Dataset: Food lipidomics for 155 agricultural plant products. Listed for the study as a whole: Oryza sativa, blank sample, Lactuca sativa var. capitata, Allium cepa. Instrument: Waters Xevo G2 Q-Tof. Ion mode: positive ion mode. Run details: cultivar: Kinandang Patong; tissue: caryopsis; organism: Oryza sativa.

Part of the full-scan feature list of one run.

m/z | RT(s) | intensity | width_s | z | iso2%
876.715 | 354 | 6.4e2 | 2 | - | -
190.957 | 354 | 1.5e3 | 7 | - | -
157.085 | 354 | 1.3e3 | 1 | - | -
155.107 | 354 | 1.1e3 | 2 | - | -
926.745 | 354 | 7.4e2 | 2 | - | -
225.114 | 354 | 7.3e2 | 2 | - | -
171.146 | 354 | 1.5e3 | 3 | - | -
825.603 | 354 | 1.4e3 | 5 | - | -
828.664 | 354 | 9.3e2 | 3 | - | -
211.133 | 355 | 1.4e3 | 37 | - | -
736.652 | 355 | 1.1e3 | 4 | - | -
171.102 | 355 | 9.8e2 | 5 | - | -
995.786 | 355 | 9.6e2 | 3 | - | -
934.720 | 355 | 8.1e2 | 3 | - | -
924.779 | 355 | 7.7e2 | 2 | - | -
211.097 | 355 | 6.7e2 | 4 | - | -
239.159 | 355 | 6.2e2 | 2 | - | -
271.154 | 355 | 9.8e2 | 2 | - | -
371.313 | 355 | 9.1e2 | 6 | - | -
1022.799 | 355 | 6.9e2 | 2 | - | -
137.096 | 355 | 6.7e2 | 2 | - | -
894.700 | 355 | 1.1e3 | 2 | 1 | -
933.714 | 356 | 6.8e2 | 2 | - | -
121.123 | 356 | 2.0e3 | 52 | - | -
171.149 | 356 | 1.5e3 | 5 | - | -
826.601 | 356 | 8.2e2 | 2 | - | -
229.147 | 356 | 7.8e2 | 6 | - | -
187.097 | 356 | 7.0e2 | 2 | - | -
183.102 | 356 | 1.4e3 | 13 | - | -
844.683 | 356 | 1.4e3 | 1 | - | -
155.105 | 356 | 9.0e2 | 2 | - | -
255.160 | 356 | 8.2e2 | 6 | - | -
244.152 | 356 | 7.7e2 | 2 | - | -
873.725 | 357 | 1.4e3 | 2 | - | -
225.111 | 357 | 9.0e2 | 6 | - | -
151.100 | 357 | 6.9e2 | 3 | - | -
213.113 | 357 | 1.0e3 | 4 | - | -
664.587 | 357 | 8.3e2 | 2 | - | -
218.140 | 357 | 6.5e2 | 3 | - | -
934.739 | 357 | 6.3e2 | 1 | - | -
931.779 | 357 | 1.4e3 | 3 | - | -
399.352 | 357 | 1.1e3 | 2 | - | -
195.123 | 357 | 8.9e2 | 5 | - | -
103.112 | 357 | 8.5e2 | 12 | - | -
811.623 | 357 | 7.0e2 | 3 | - | -
1021.783 | 358 | 9.6e2 | 4 | - | -
217.108 | 358 | 7.3e2 | 3 | - | -
211.099 | 358 | 7.0e2 | 3 | - | -
427.376 | 358 | 1.8e3 | 10 | - | -
151.096 | 358 | 7.7e2 | 10 | - | -
267.150 | 358 | 7.3e2 | 2 | - | -
139.042 | 359 | 1.6e3 | 3 | - | -
205.088 | 359 | 9.5e2 | 7 | - | -
444.403 | 359 | 9.3e2 | 14 | - | -
155.106 | 359 | 9.2e2 | 4 | - | -
237.162 | 359 | 8.8e2 | 2 | - | -
260.149 | 359 | 7.6e2 | 2 | - | -
740.648 | 359 | 6.1e2 | 2 | - | -
190.958 | 359 | 1.5e3 | 49 | - | -
229.144 | 359 | 9.5e2 | 2 | - | -
197.119 | 359 | 8.4e2 | 6 | - | -
261.146 | 359 | 7.2e2 | 1 | - | -
829.665 | 359 | 6.8e2 | 1 | - | -
786.598 | 359 | 6.4e2 | 15 | - | -
399.338 | 359 | 9.9e2 | 4 | - | -
171.109 | 359 | 6.4e2 | 2 | - | -
185.118 | 359 | 8.8e2 | 6 | - | -
413.266 | 359 | 8.0e2 | 6 | - | -
267.126 | 359 | 7.0e2 | 2 | - | -
766.643 | 359 | 5.9e2 | 2 | - | -
847.642 | 360 | 2.0e3 | 5 | 1 | 24
251.185 | 360 | 1.7e3 | 2 | - | -
229.140 | 360 | 9.2e2 | 1 | - | -
179.104 | 360 | 6.0e2 | 4 | - | -
193.145 | 360 | 1.0e3 | 19 | - | -
269.136 | 360 | 9.4e2 | 1 | - | -
940.740 | 360 | 8.9e2 | 10 | - | -
784.569 | 360 | 6.1e2 | 2 | - | -
902.728 | 360 | 1.3e3 | 3 | - | -
399.346 | 360 | 1.1e3 | 5 | - | -
187.103 | 360 | 1.0e3 | 1 | - | -
902.759 | 360 | 6.6e2 | 3 | - | -
371.309 | 360 | 6.3e2 | 6 | - | -
171.100 | 361 | 9.0e2 | 3 | - | -
245.138 | 361 | 7.3e2 | 2 | - | -
859.644 | 361 | 9.7e2 | 2 | - | -
195.124 | 361 | 6.4e2 | 3 | - | -
153.095 | 361 | 6.3e2 | 4 | - | -
740.635 | 361 | 1.1e3 | 8 | - | -
199.174 | 361 | 8.8e2 | 1 | - | -
288.179 | 361 | 6.9e2 | 2 | - | -
760.587 | 361 | 6.1e2 | 12 | - | -
420.318 | 361 | 1.5e3 | 10 | - | -
183.105 | 361 | 1.2e3 | 9 | - | -
239.129 | 361 | 7.2e2 | 9 | - | -
449.337 | 361 | 6.5e2 | 7 | - | -
309.229 | 362 | 1.1e3 | 9 | - | -
950.792 | 362 | 1.0e3 | 4 | - | -
741.645 | 362 | 9.9e2 | 5 | - | -
205.082 | 362 | 7.5e2 | 8 | - | -
655.576 | 363 | 1.1e3 | 2 | - | -
902.738 | 363 | 9.9e2 | 5 | - | -
255.156 | 363 | 8.8e2 | 4 | - | -
940.725 | 364 | 1.2e3 | 7 | - | -
722.628 | 364 | 8.5e2 | 6 | - | -
338.341 | 364 | 8.5e2 | 8 | - | -
661.514 | 365 | 2.1e3 | 8 | 1 | -
682.622 | 365 | 1.3e3 | 6 | - | -
444.394 | 365 | 1.2e3 | 13 | - | -
153.090 | 365 | 8.6e2 | 4 | - | -
669.617 | 365 | 8.0e2 | 6 | - | -
267.151 | 365 | 7.5e2 | 7 | - | -
968.751 | 365 | 6.7e2 | 6 | - | -
304.176 | 365 | 6.3e2 | 8 | - | -
654.614 | 366 | 1.9e3 | 6 | - | -
229.143 | 366 | 1.2e3 | 8 | - | -
235.130 | 366 | 1.0e3 | 6 | - | -
855.715 | 366 | 7.5e2 | 10 | - | -
155.110 | 366 | 6.5e2 | 9 | - | -
807.697 | 366 | 6.5e2 | 4 | - | -
758.222 | 368 | 1.0e3 | 6 | - | -
950.806 | 368 | 9.8e2 | 7 | 1 | -
976.806 | 368 | 9.6e2 | 10 | 1 | 34
605.551 | 368 | 6.7e2 | 4 | 1 | -
246.172 | 368 | 6.1e2 | 7 | - | -
870.694 | 368 | 2.0e3 | 9 | - | -
123.081 | 368 | 1.4e3 | 6 | - | -
195.121 | 368 | 8.9e2 | 10 | - | -
871.711 | 368 | 8.2e2 | 9 | - | -
926.749 | 368 | 7.5e2 | 2 | - | -
139.044 | 368 | 6.5e2 | 6 | - | -
427.377 | 369 | 1.8e3 | 37 | - | -
183.098 | 369 | 9.1e2 | 8 | - | -
672.563 | 369 | 8.8e2 | 2 | - | -
115.076 | 369 | 7.6e2 | 6 | - | -
276.180 | 369 | 6.1e2 | 8 | - | -
828.647 | 369 | 1.4e3 | 6 | - | -
668.619 | 369 | 1.2e3 | 3 | - | -
933.804 | 369 | 1.2e3 | 3 | - | -
600.566 | 369 | 1.0e3 | 6 | - | -
833.692 | 369 | 7.6e2 | 9 | - | -
997.812 | 369 | 6.9e2 | 5 | - | -
185.120 | 369 | 6.7e2 | 7 | - | -
877.639 | 370 | 1.5e3 | 4 | 1 | -
251.188 | 370 | 1.4e3 | 15 | - | -
909.726 | 370 | 7.2e2 | 10 | 1 | -
872.720 | 370 | 6.4e2 | 4 | - | -
420.322 | 371 | 1.4e3 | 5 | - | -
605.555 | 371 | 1.4e3 | 3 | - | -
966.751 | 371 | 1.3e3 | 8 | 1 | -
201.112 | 371 | 6.2e2 | 5 | - | -
129.105 | 371 | 9.0e2 | 8 | - | -
829.657 | 371 | 8.5e2 | 6 | - | -
945.789 | 371 | 7.8e2 | 7 | - | -
980.758 | 371 | 7.6e2 | 5 | - | -
269.139 | 371 | 7.4e2 | 7 | - | -
295.196 | 371 | 6.2e2 | 4 | - | -
157.089 | 372 | 1.1e3 | 6 | - | -
825.648 | 372 | 9.0e2 | 2 | - | -
244.157 | 372 | 7.7e2 | 16 | - | -
433.325 | 372 | 6.7e2 | 6 | - | -
171.147 | 373 | 1.0e3 | 10 | - | -
971.785 | 373 | 6.5e2 | 6 | - | -
839.615 | 373 | 1.3e3 | 6 | 1 | -
167.108 | 373 | 9.4e2 | 9 | - | -
401.288 | 373 | 6.1e2 | 7 | - | -
687.531 | 374 | 9.2e2 | 6 | - | -
698.252 | 374 | 8.9e2 | 5 | - | -
211.098 | 374 | 6.9e2 | 16 | - | -
274.166 | 374 | 7.5e2 | 7 | - | -
157.131 | 374 | 6.8e2 | 7 | - | -
700.255 | 374 | 6.6e2 | 5 | - | -
225.110 | 374 | 6.3e2 | 6 | - | -
880.748 | 374 | 6.1e2 | 5 | - | -
519.476 | 375 | 1.6e3 | 5 | - | -
671.554 | 375 | 1.6e3 | 7 | 1 | -
141.092 | 375 | 8.9e2 | 9 | - | -
928.750 | 375 | 8.9e2 | 8 | - | -
1023.804 | 375 | 8.6e2 | 7 | - | -
193.141 | 375 | 7.1e2 | 17 | - | -
851.620 | 375 | 6.9e2 | 6 | - | -
928.761 | 377 | 1.0e3 | 6 | - | -
760.591 | 377 | 6.7e2 | 12 | - | -
139.075 | 377 | 6.3e2 | 7 | - | -
183.101 | 377 | 1.1e3 | 17 | - | -
652.598 | 378 | 1.4e3 | 2 | - | -
237.174 | 378 | 8.3e2 | 6 | - | -
449.340 | 378 | 7.9e2 | 10 | - | -
157.083 | 378 | 7.6e2 | 10 | - | -
720.646 | 379 | 1.2e3 | 4 | 1 | -
942.761 | 379 | 9.8e2 | 6 | 1 | -
255.156 | 379 | 8.4e2 | 13 | - | -
726.695 | 379 | 7.4e2 | 5 | - | -
195.122 | 379 | 7.3e2 | 15 | - | -
286.171 | 379 | 6.3e2 | 7 | - | -
952.805 | 379 | 1.1e3 | 9 | 1 | -
871.571 | 379 | 1.0e3 | 4 | 1 | -
519.287 | 379 | 8.9e2 | 10 | - | -
916.730 | 379 | 7.2e2 | 11 | - | -
243.125 | 380 | 6.2e2 | 9 | - | -
420.319 | 380 | 1.1e3 | 6 | - | -
856.697 | 381 | 2.0e3 | 4 | 1 | 37
821.693 | 381 | 1.4e3 | 8 | - | -
151.097 | 381 | 9.3e2 | 39 | - | -
103.112 | 381 | 8.4e2 | 14 | - | -
262.162 | 381 | 5.9e2 | 8 | - | -
229.144 | 382 | 9.3e2 | 10 | - | -
952.822 | 382 | 7.5e2 | 9 | - | -
193.142 | 382 | 7.1e2 | 4 | - | -
209.117 | 382 | 6.8e2 | 15 | - | -
909.716 | 382 | 6.6e2 | 9 | - | -
304.176 | 382 | 6.2e2 | 7 | - | -
157.087 | 383 | 1.1e3 | 6 | - | -
710.650 | 383 | 1.0e3 | 8 | - | -
945.755 | 383 | 8.8e2 | 7 | - | -
181.120 | 383 | 6.3e2 | 7 | - | -
401.286 | 384 | 1.4e3 | 6 | - | -
846.722 | 384 | 1.2e3 | 6 | - | -
902.757 | 384 | 9.6e2 | 8 | - | -
942.742 | 384 | 9.4e2 | 9 | - | -
903.747 | 384 | 8.9e2 | 7 | - | -
874.740 | 384 | 7.9e2 | 7 | - | -
114.092 | 384 | 7.4e2 | 5 | - | -
822.678 | 384 | 7.2e2 | 4 | - | -
197.118 | 384 | 7.0e2 | 11 | - | -
398.387 | 384 | 6.8e2 | 5 | - | -
847.705 | 384 | 6.6e2 | 8 | - | -
933.793 | 385 | 1.0e3 | 3 | - | -
932.746 | 385 | 8.6e2 | 4 | - | -
171.100 | 385 | 7.7e2 | 12 | - | -
444.399 | 386 | 8.6e2 | 9 | - | -
255.162 | 386 | 6.3e2 | 6 | - | -
873.717 | 387 | 1.3e3 | 6 | - | -
171.132 | 387 | 7.2e2 | 6 | - | -
151.093 | 387 | 7.0e2 | 5 | - | -
760.572 | 387 | 7.0e2 | 5 | - | -
872.702 | 387 | 2.0e3 | 6 | - | -
267.156 | 387 | 6.6e2 | 2 | - | -
806.690 | 388 | 6.6e2 | 3 | - | -
948.793 | 388 | 6.5e2 | 3 | - | -
413.266 | 388 | 6.4e2 | 9 | - | -
251.184 | 388 | 1.9e3 | 23 | - | -
227.128 | 388 | 1.7e3 | 20 | - | -
428.375 | 388 | 6.9e2 | 4 | - | -
399.346 | 388 | 9.5e2 | 11 | - | -
280.160 | 388 | 8.7e2 | 3 | - | -
155.106 | 388 | 8.3e2 | 24 | - | -
978.820 | 388 | 6.6e2 | 2 | 1 | -
211.128 | 389 | 1.2e3 | 4 | - | -
420.318 | 389 | 1.2e3 | 3 | - | -
846.683 | 389 | 1.2e3 | 3 | - | -
968.748 | 389 | 8.2e2 | 4 | - | -
371.316 | 389 | 8.0e2 | 14 | - | -
982.806 | 389 | 6.8e2 | 6 | - | -
935.735 | 389 | 6.7e2 | 9 | - | -
101.059 | 389 | 6.1e2 | 5 | - | -
111.081 | 389 | 7.2e2 | 4 | - | -
620.573 | 389 | 6.2e2 | 4 | - | -
879.648 | 390 | 1.1e3 | 6 | 1 | 29
968.783 | 390 | 8.7e2 | 11 | - | -
193.143 | 390 | 7.2e2 | 3 | - | -
309.207 | 390 | 6.9e2 | 3 | - | -
888.761 | 390 | 1.1e3 | 5 | 1 | -
274.165 | 390 | 9.6e2 | 10 | - | -
139.050 | 390 | 7.4e2 | 6 | - | -
228.194 | 391 | 1.8e3 | 3 | - | -
830.659 | 391 | 1.3e3 | 4 | 1 | -
934.799 | 391 | 8.7e2 | 4 | - | -
905.750 | 392 | 8.5e2 | 7 | - | -
123.080 | 392 | 1.5e3 | 2 | - | -
255.156 | 392 | 7.1e2 | 4 | - | -
833.680 | 392 | 6.2e2 | 2 | - | -
228.196 | 392 | 1.9e3 | 8 | - | -
193.145 | 392 | 1.0e3 | 6 | - | -
226.190 | 392 | 7.4e2 | 1 | - | -
171.147 | 393 | 1.2e3 | 12 | - | -
938.747 | 393 | 8.2e2 | 2 | - | -
973.817 | 393 | 8.2e2 | 3 | - | -
195.137 | 393 | 6.9e2 | 12 | - | -
908.785 | 393 | 1.1e3 | 2 | - | -
840.661 | 393 | 7.6e2 | 3 | - | -
237.173 | 393 | 7.0e2 | 6 | - | -
400.354 | 393 | 6.2e2 | 4 | - | -
288.179 | 393 | 7.5e2 | 2 | - | -
102.091 | 393 | 6.5e2 | 5 | - | -
734.664 | 393 | 1.9e3 | 4 | - | -
914.754 | 393 | 1.6e3 | 2 | - | -
393.287 | 393 | 7.9e2 | 3 | - | -
179.108 | 393 | 7.2e2 | 3 | - | -
933.783 | 394 | 2.1e3 | 5 | 1 | -
839.670 | 394 | 1.9e3 | 3 | - | -
935.803 | 394 | 1.4e3 | 1 | - | -
835.727 | 394 | 1.1e3 | 2 | - | -
155.109 | 394 | 9.4e2 | 7 | - | -
209.118 | 394 | 6.9e2 | 1 | - | -
213.112 | 394 | 6.8e2 | 5 | - | -
714.684 | 394 | 6.1e2 | 2 | - | -
169.086 | 394 | 1.8e3 | 48 | - | -
227.127 | 394 | 1.4e3 | 5 | - | -
130.158 | 394 | 9.4e2 | 1 | - | -
744.587 | 394 | 9.1e2 | 1 | - | -
642.602 | 394 | 9.0e2 | 7 | - | -
704.649 | 394 | 7.0e2 | 4 | 1 | -
891.690 | 394 | 6.9e2 | 4 | - | -
908.742 | 394 | 1.6e3 | 5 | - | -
718.686 | 394 | 8.7e2 | 2 | - | -
909.718 | 394 | 6.3e2 | 4 | - | -
290.157 | 394 | 6.0e2 | 2 | - | -
632.598 | 395 | 1.4e3 | 4 | 1 | -
794.684 | 395 | 8.2e2 | 5 | - | -
689.550 | 395 | 7.2e2 | 2 | - | -
399.345 | 395 | 9.8e2 | 7 | 1 | -
241.142 | 395 | 9.6e2 | 2 | - | -
880.757 | 395 | 9.3e2 | 2 | - | -
181.126 | 395 | 9.0e2 | 2 | - | -
939.770 | 395 | 7.7e2 | 2 | - | -
949.753 | 395 | 7.6e2 | 2 | - | -
735.654 | 395 | 7.3e2 | 4 | - | -
904.752 | 395 | 6.8e2 | 4 | - | -
673.571 | 395 | 1.3e3 | 4 | - | -
929.745 | 395 | 1.2e3 | 3 | - | -
449.336 | 395 | 1.1e3 | 5 | - | -
910.755 | 395 | 7.5e2 | 4 | - | -
183.103 | 396 | 1.2e3 | 12 | - | -
954.801 | 396 | 1.4e3 | 2 | - | -
229.145 | 396 | 8.1e2 | 5 | - | -
114.092 | 396 | 6.2e2 | 8 | - | -
195.120 | 396 | 6.0e2 | 4 | - | -
929.789 | 397 | 9.6e2 | 2 | - | -
229.142 | 397 | 9.5e2 | 5 | - | -
215.127 | 397 | 7.1e2 | 2 | - | -
117.092 | 397 | 6.0e2 | 10 | - | -
171.149 | 397 | 1.3e3 | 21 | - | -
211.102 | 397 | 7.9e2 | 5 | - | -
338.340 | 397 | 7.4e2 | 5 | - | -
908.726 | 398 | 1.7e3 | 7 | - | -
935.714 | 398 | 1.5e3 | 3 | - | -
926.752 | 398 | 1.4e3 | 2 | - | -
832.240 | 398 | 1.3e3 | 3 | - | -
833.232 | 398 | 8.7e2 | 6 | 1 | -
694.672 | 398 | 8.1e2 | 4 | - | -
955.817 | 398 | 7.6e2 | 4 | - | -
182.190 | 398 | 6.3e2 | 7 | - | -
129.102 | 398 | 1.4e3 | 46 | - | -
940.780 | 398 | 1.2e3 | 7 | - | -
926.774 | 398 | 8.0e2 | 8 | - | -
201.113 | 398 | 7.2e2 | 12 | - | -
898.730 | 398 | 7.2e2 | 5 | - | -
935.815 | 398 | 6.0e2 | 6 | - | -
915.778 | 399 | 2.0e3 | 8 | - | -
211.133 | 399 | 1.2e3 | 13 | - | -
927.783 | 399 | 1.1e3 | 4 | - | -
941.797 | 399 | 9.9e2 | 7 | - | -
1030.769 | 399 | 9.7e2 | 4 | - | -
293.173 | 400 | 8.6e2 | 3 | - | -
856.683 | 400 | 6.1e2 | 3 | - | -
141.093 | 400 | 5.9e2 | 7 | - | -
919.742 | 400 | 7.9e2 | 3 | - | -
901.764 | 400 | 6.3e2 | 4 | - | -
244.152 | 400 | 6.1e2 | 4 | - | -
130.161 | 401 | 7.0e2 | 6 | - | -
167.108 | 401 | 6.9e2 | 12 | - | -
201.109 | 401 | 1.1e3 | 3 | - | -
244.193 | 401 | 7.1e2 | 4 | - | -
262.167 | 401 | 6.5e2 | 6 | - | -
201.118 | 402 | 6.3e2 | 4 | - | -
846.719 | 402 | 1.6e3 | 5 | - | -
851.670 | 402 | 1.2e3 | 5 | 1 | -
837.720 | 402 | 8.0e2 | 5 | - | -
933.809 | 403 | 6.7e2 | 6 | - | -
213.113 | 403 | 6.7e2 | 14 | - | -
274.161 | 403 | 6.3e2 | 5 | - | -
183.099 | 403 | 9.4e2 | 2 | - | -
171.152 | 403 | 9.3e2 | 5 | - | -
195.124 | 403 | 8.5e2 | 7 | - | -
1050.819 | 403 | 8.0e2 | 5 | - | -
197.118 | 403 | 7.6e2 | 8 | - | -
171.104 | 403 | 6.3e2 | 7 | - | -
227.126 | 404 | 2.0e3 | 3 | - | -
167.035 | 404 | 1.0e3 | 4 | - | -
444.399 | 404 | 7.8e2 | 4 | - | -
615.539 | 404 | 1.3e3 | 2 | - | -
629.601 | 404 | 1.2e3 | 3 | - | -
153.091 | 404 | 9.8e2 | 3 | - | -
318.192 | 404 | 7.6e2 | 7 | - | -
908.770 | 404 | 7.4e2 | 5 | - | -
929.783 | 404 | 6.7e2 | 4 | - | -
860.705 | 404 | 5.9e2 | 7 | - | -
887.754 | 404 | 8.5e2 | 2 | - | -
227.210 | 404 | 7.8e2 | 1 | - | -
144.985 | 404 | 7.6e2 | 4 | - | -
255.194 | 404 | 6.4e2 | 3 | - | -
399.341 | 404 | 1.3e3 | 4 | - | -
863.746 | 404 | 1.2e3 | 2 | - | -
229.146 | 404 | 1.0e3 | 3 | - | -
878.758 | 404 | 6.3e2 | 3 | - | -
156.111 | 405 | 9.2e2 | 1 | - | -
934.826 | 405 | 6.9e2 | 2 | - | -
227.128 | 405 | 1.8e3 | 54 | - | -
858.721 | 405 | 1.8e3 | 5 | - | -
